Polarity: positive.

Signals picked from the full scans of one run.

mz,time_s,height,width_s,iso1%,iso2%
885.084,221,5.3e3,3,-,-
231.907,221,4.8e3,63,-,-
218.151,221,4.0e3,22,-,-
688.376,221,3.7e3,2,-,-
884.879,221,6.3e3,3,-,-
126.989,222,3.3e3,17,-,-
834.752,222,3.9e3,3,-,-
147.035,222,3.2e3,18,-,-
834.420,222,7.1e3,2,54,-
834.252,222,4.2e3,2,161,-
715.367,222,3.4e3,2,-,-
780.544,223,3.5e3,1,-,-
337.225,225,3.6e3,2,-,-
326.084,225,5.8e3,2,-,-
759.568,226,4.7e3,10,-,-
768.239,226,7.9e3,3,71,-
946.505,226,4.1e3,2,-,-
761.743,226,2.9e4,3,119,-
762.250,226,2.3e4,2,-,-
914.495,226,2.3e4,3,-,-
913.692,226,1.2e4,3,-,-
921.685,226,7.1e3,2,-,-
768.070,226,7.0e3,2,114,-
921.484,226,5.2e3,2,-,-
773.170,226,4.5e3,3,61,-
658.632,226,4.4e3,3,-,-
922.085,226,4.3e3,2,-,-
765.578,226,3.8e3,3,-,-
658.776,226,3.7e3,3,-,-
658.919,226,3.1e3,2,-,-
761.577,227,1.1e4,3,70,-
921.883,227,6.8e3,2,-,-
780.551,227,4.7e3,7,-,-
765.406,227,3.3e3,3,98,-
788.925,227,3.3e3,3,-,-
257.979,227,3.4e3,3,-,-
385.147,227,2.5e4,2,15,-
505.722,228,4.9e3,2,50,-
806.575,229,3.8e3,4,-,-
844.452,229,4.5e3,3,-,-
204.173,229,3.9e3,2,-,-
844.249,230,6.6e3,3,-,-
844.049,230,6.0e3,2,-,-
760.578,230,5.0e3,2,-,-
361.201,231,5.8e3,2,-,-
780.558,231,4.4e3,3,-,-
398.761,231,4.3e3,23,-,-
950.713,231,5.2e3,3,-,-
255.942,232,8.6e3,5,-,-
817.349,233,4.8e3,4,-,-
916.998,233,4.1e3,2,-,-
781.556,234,3.6e3,6,-,-
806.570,235,5.5e3,4,-,-
857.566,235,3.3e3,3,-,-
758.569,236,1.3e4,24,-,-
732.554,236,3.6e3,15,-,-
760.585,236,7.8e3,11,54,-
962.506,236,7.2e3,3,-,-
782.565,236,6.1e3,15,-,-
962.657,236,5.1e3,2,-,-
759.574,237,6.7e3,18,-,-
786.604,237,4.9e3,6,-,-
942.305,237,1.3e4,5,-,-
883.474,237,8.8e3,3,-,-
786.591,237,4.8e3,5,-,-
831.803,237,3.6e3,3,-,-
288.218,237,1.5e4,2,-,-
883.599,237,7.3e3,3,-,-
784.584,237,5.9e3,21,-,-
883.723,237,4.4e3,3,-,-
721.291,238,8.2e3,4,-,-
785.366,238,6.0e3,4,-,-
780.549,238,5.4e3,7,-,-
744.247,238,3.6e3,4,-,-
883.410,238,9.7e3,6,-,-
946.441,238,4.6e3,2,-,-
962.817,238,4.2e3,5,-,-
688.693,238,4.0e3,3,-,-
883.538,238,6.9e3,3,-,-
721.433,238,5.2e3,5,-,-
688.686,238,4.2e3,3,-,-
942.169,239,8.9e3,3,-,-
831.445,239,6.4e3,4,-,-
760.582,240,6.1e3,4,-,-
786.596,240,4.6e3,9,-,-
946.371,241,3.4e3,4,-,-
198.940,241,1.1e4,1,-,-
151.034,241,7.3e3,2,-,-
101.949,241,7.2e3,2,-,-
836.284,242,3.9e3,3,-,-
794.418,242,3.6e3,3,-,-
657.235,243,7.0e3,18,39,-
366.140,243,5.7e3,20,-,-
478.299,243,4.4e3,2,-,-
756.599,243,3.6e3,5,-,-
512.197,244,4.0e3,40,-,-
860.050,245,3.2e3,2,-,-
806.562,245,5.3e3,7,-,-
885.597,245,1.8e4,2,-,-
885.062,245,5.4e3,3,-,-
782.571,245,4.8e3,11,-,-
760.581,247,4.3e3,2,-,-
296.118,247,3.8e3,2,-,-
299.111,248,3.3e3,2,-,-
760.585,248,4.5e3,10,-,-
988.882,248,1.2e4,4,-,-
990.998,249,6.7e3,3,-,-
987.713,249,6.0e3,3,-,-
990.185,249,4.8e3,4,-,-
780.544,249,4.4e3,9,-,-
993.228,249,4.2e3,2,-,-
988.766,249,1.6e4,4,-,-
990.057,249,5.5e3,2,-,-
936.165,249,3.4e3,2,-,-
990.762,250,5.7e3,2,-,-
375.233,250,3.4e3,2,-,-
357.136,253,3.4e3,4,-,-
487.152,253,3.3e3,2,-,-
806.573,253,3.2e3,6,-,-
226.178,254,4.3e3,2,-,-
480.145,256,4.3e3,4,-,-
396.327,256,4.3e3,2,-,-
247.244,256,1.5e4,3,-,-
239.969,256,5.3e3,3,-,-
481.142,256,2.6e4,3,17,8
439.161,256,4.6e3,3,-,-
470.137,256,3.9e3,2,-,-
472.134,256,3.5e3,2,-,-
479.144,257,2.4e4,3,-,-
758.562,257,4.2e3,4,-,-
202.216,257,6.8e3,2,-,-
398.545,258,7.5e3,1,-,-
290.074,258,7.2e3,5,-,-
353.228,259,5.7e3,3,-,-
261.110,259,2.6e4,3,12,-
988.244,259,4.2e3,2,-,-
918.222,260,9.8e3,4,-,-
841.783,260,6.7e3,6,-,-
199.181,261,1.4e4,2,-,-
918.401,261,9.3e3,5,-,-
262.236,261,9.2e3,3,-,-
841.954,261,5.9e3,5,-,-
842.117,261,3.5e3,2,-,-
271.063,261,3.5e3,1,-,-
758.568,262,4.0e3,94,-,-
760.574,262,3.6e3,13,-,-
126.989,264,3.4e3,9,-,-
216.098,265,3.7e3,3,-,-
231.907,267,4.9e3,23,-,-
126.993,268,3.5e3,3,-,-
901.828,269,3.2e3,4,-,-
901.703,269,3.8e3,3,-,-
237.002,269,3.7e3,2,-,-
901.962,269,3.7e3,3,-,-
280.098,271,6.5e3,3,-,-
273.955,271,5.9e3,19,-,-
927.348,271,7.7e3,4,-,-
927.473,271,7.3e3,3,-,-
927.221,271,7.0e3,3,-,-
927.098,271,5.2e3,3,85,-
90.526,271,4.3e3,26,-,-
126.989,271,3.6e3,5,-,-
167.548,271,3.3e3,14,-,-
927.712,272,3.6e3,3,-,-
255.945,272,9.7e3,34,-,-
141.958,272,4.5e3,24,-,-
557.221,273,8.3e3,3,29,-
938.210,274,3.4e3,3,-,-
255.942,275,8.8e3,4,-,-
360.274,275,3.2e3,3,-,-
219.896,275,3.3e3,29,-,-
287.173,276,6.0e3,2,-,-
627.534,276,3.2e3,19,-,-
141.982,276,3.9e3,3,-,-
316.248,277,1.3e4,2,18,-
367.136,277,4.8e3,3,-,-
126.993,277,3.5e3,9,-,-
250.177,279,9.2e3,7,16,-
279.092,280,1.0e4,187,17,-
301.075,280,3.9e3,58,-,-
185.114,281,4.9e3,38,-,-
255.942,281,9.7e3,2,-,-
218.151,281,4.5e3,47,-,-
271.188,282,8.4e3,2,-,-
247.176,283,4.9e3,2,-,-
223.063,283,3.2e3,3,-,-
259.124,284,3.3e3,2,-,-
292.153,284,1.3e4,3,15,-
255.945,284,9.5e3,4,-,-
236.999,286,4.6e3,30,-,-
156.040,286,7.6e3,128,-,-
359.289,287,3.4e3,2,-,-
231.907,288,5.8e3,22,-,-
143.996,288,2.3e4,109,-,-
353.156,290,1.4e4,3,16,-
272.933,290,7.7e3,32,-,-
355.263,290,7.2e3,3,28,-
255.945,291,1.1e4,2,-,-
365.274,291,4.3e3,3,-,-
760.585,292,3.3e3,15,50,-
273.955,293,3.3e3,17,-,-
299.183,294,2.6e4,3,13,-
274.442,294,2.3e4,2,-,-
276.276,294,5.3e3,3,-,-
219.896,294,3.4e3,16,-,-
130.966,294,2.4e4,107,-,-
342.263,294,6.1e3,3,23,-
142.976,295,2.9e4,111,-,-
231.907,295,5.5e3,3,-,-
215.092,295,4.3e3,54,-,-
208.943,295,5.2e3,153,-,-
112.978,296,1.3e4,100,-,-
255.945,296,1.0e4,3,-,-
255.942,296,1.1e4,15,-,-
344.218,298,5.3e3,2,-,-
357.082,298,3.2e3,3,53,-
614.181,298,8.6e3,3,34,-
288.287,299,1.4e4,3,17,-
385.305,299,4.5e3,2,-,-
167.547,299,3.1e3,4,-,-
288.291,299,1.1e4,6,21,-
440.276,299,3.5e3,3,-,-
219.896,300,3.3e3,36,-,-
198.940,301,1.3e4,8,-,-
316.055,301,1.1e4,1,-,-
280.100,301,7.9e3,2,-,-
231.907,301,6.6e3,61,-,-
151.035,301,6.4e3,84,-,-
100.111,301,4.3e3,3,-,-
167.011,301,1.5e4,100,-,-
239.966,301,7.9e3,60,-,-
167.551,301,3.5e3,4,-,-
255.945,301,1.2e4,8,-,-
272.257,302,1.2e4,3,-,-
254.249,302,7.0e3,2,-,-
201.239,304,9.2e3,3,-,-
126.995,306,4.2e3,3,-,-
244.261,306,5.0e3,2,-,-
535.205,306,2.0e4,3,20,102
318.105,306,1.1e4,3,14,46
282.903,306,3.4e3,2,-,-
254.246,309,5.5e3,2,-,-
254.249,309,4.8e3,3,-,-
214.252,310,1.3e4,3,-,-
348.988,310,4.9e3,4,-,-
350.986,310,4.7e3,4,-,-
236.999,310,3.9e3,12,-,-
282.907,310,3.7e3,5,-,-
329.003,310,3.3e3,4,-,-
327.007,310,3.2e3,3,-,-
368.279,310,8.4e3,3,-,-
134.117,310,4.4e3,103,-,-
327.178,311,8.0e3,3,-,-
388.306,311,6.7e3,3,23,-
419.240,311,4.4e3,3,-,-
126.989,311,4.3e3,38,-,-
129.979,311,3.4e3,119,-,-
256.299,312,6.5e3,3,-,-
168.023,312,3.2e3,69,-,-
239.969,312,7.4e3,5,-,-
232.927,312,6.9e3,241,-,-
288.287,312,4.2e3,3,-,-
73.531,312,3.9e3,116,-,-
225.911,312,3.3e3,7,-,-
257.975,312,3.2e3,14,-,-
158.960,313,8.9e3,109,-,-
185.114,313,6.0e3,71,-,-
228.267,313,4.4e3,3,-,-
237.002,314,3.6e3,2,-,-
255.945,315,1.1e4,8,-,-
82.014,315,5.2e3,127,-,-
238.216,316,5.3e3,3,-,-
110.008,317,1.4e4,106,-,-
839.457,317,5.5e3,3,-,-
839.259,317,4.1e3,3,29,-
839.466,317,5.5e3,3,-,-
839.661,317,4.7e3,3,-,-
839.862,317,3.7e3,3,-,-
847.052,318,3.4e3,3,-,-
272.933,318,8.6e3,66,-,-
167.548,319,3.7e3,19,-,-
174.127,319,2.7e4,3,11,-
255.945,319,1.1e4,3,-,-
218.151,319,5.0e3,38,-,-
280.263,320,1.4e4,3,-,-
324.235,321,1.5e4,3,19,-
168.028,321,3.7e3,3,-,-
255.942,321,1.1e4,4,-,-
126.989,322,4.2e3,15,-,-
256.954,323,3.2e3,31,-,-
627.532,323,3.7e3,36,-,-
282.907,323,3.6e3,7,-,-
255.945,324,1.0e4,2,-,-
437.193,325,2.1e4,3,22,-
358.294,325,1.5e4,3,21,-
415.211,325,7.2e3,3,26,-
461.272,325,4.5e3,2,-,-
282.903,325,3.2e3,7,-,-
414.320,325,5.0e3,4,32,-
760.581,325,3.8e3,19,-,-
429.368,326,1.7e4,3,25,-
346.197,326,1.6e4,3,17,-
307.127,327,1.3e4,2,14,-
159.076,327,1.3e4,2,-,-
325.139,327,1.3e4,3,15,-
482.323,327,9.2e3,3,26,-
521.217,327,6.9e3,3,29,-
459.634,327,6.3e3,2,-,-
538.202,327,3.8e3,3,29,-
247.115,327,3.5e3,3,-,-
147.035,327,3.4e3,128,-,-
265.633,328,3.2e3,3,-,-
337.233,329,4.1e3,5,-,-
370.294,329,2.7e4,3,17,-
293.209,329,3.9e3,5,-,-
490.286,330,6.3e3,3,24,-
253.633,330,1.0e4,2,-,-
229.142,330,3.1e3,7,-,-
457.232,330,7.7e3,3,28,-
318.878,331,9.6e3,2,-,-
188.918,331,8.1e3,1,-,-
100.112,331,4.3e3,2,-,-
77.039,331,4.1e3,2,-,-
539.207,331,9.2e3,3,23,-
176.553,331,3.5e3,99,-,-
255.945,331,1.3e4,17,-,-
225.911,332,3.5e3,23,-,-
282.277,332,3.3e3,4,-,-
531.265,332,6.9e3,3,-,-
300.288,332,5.1e3,3,-,-
258.278,332,5.7e3,3,20,-
627.532,333,4.0e3,48,46,-
272.200,333,1.6e4,2,18,-
256.168,333,4.0e3,3,-,-
459.378,334,5.2e3,4,31,-
126.988,334,3.9e3,4,-,-
167.548,334,3.7e3,15,-,-
492.306,334,9.2e3,7,-,-
215.092,334,4.6e3,68,-,-
229.139,335,3.2e3,5,-,-
440.335,335,7.8e3,3,24,-
603.534,335,3.3e3,102,-,-
455.384,336,6.9e3,3,24,-
236.999,336,3.9e3,33,-,-
426.259,336,1.0e4,3,20,-
175.132,337,5.6e3,3,-,-
382.314,337,1.1e4,3,18,-
262.637,337,2.0e4,3,25,-
295.608,337,1.7e4,3,27,-
569.249,337,9.1e3,2,22,-
487.283,337,6.9e3,2,52,-
149.059,337,5.0e3,2,-,-
506.261,337,4.3e3,2,-,-
431.217,337,4.0e3,2,-,-
304.103,337,3.4e3,3,-,-
450.294,338,7.0e3,3,27,-
287.617,338,5.2e3,3,21,-
357.277,338,1.2e4,3,25,-
282.281,338,4.2e3,3,-,-
396.310,339,1.6e4,3,24,-
452.274,339,6.8e3,3,23,-
311.257,340,4.9e3,3,-,-
500.277,340,7.0e3,3,24,17
350.253,340,5.1e3,5,29,-
255.942,341,9.8e3,4,-,-
239.966,341,7.0e3,10,-,-
540.300,341,3.4e3,3,-,-
516.305,341,9.3e3,4,21,-
267.139,341,5.0e3,3,-,-
578.277,341,4.2e3,4,35,-
542.321,341,1.0e4,3,27,-
290.639,341,3.5e3,3,30,-
167.551,341,3.4e3,4,-,-
218.151,341,3.9e3,21,-,-
316.322,342,3.4e3,3,-,-
450.289,342,4.4e3,3,42,-
229.139,342,3.4e3,8,-,-
282.903,342,3.3e3,12,-,-
284.292,344,1.7e4,3,17,-
300.288,344,1.7e4,3,22,-
266.284,344,7.2e3,3,-,-
322.271,344,6.0e3,3,21,-
252.269,344,4.3e3,3,-,-
264.268,344,3.3e3,3,-,-
149.059,344,1.1e4,3,14,-
126.990,344,4.0e3,8,-,-
358.169,346,5.0e3,3,-,-
445.339,346,4.4e3,4,-,-
363.146,346,3.6e3,3,-,-
126.994,346,3.4e3,3,-,-
255.942,346,9.8e3,3,-,-
410.264,346,9.4e3,3,24,-
245.615,346,1.6e4,3,26,-
447.180,346,1.4e4,3,18,-
474.257,346,1.1e4,3,26,-
490.224,346,1.1e4,3,-,-
311.257,346,7.9e3,3,21,-
434.266,346,7.9e3,3,-,-
246.122,346,3.9e3,3,-,-
325.198,347,3.8e3,3,-,-
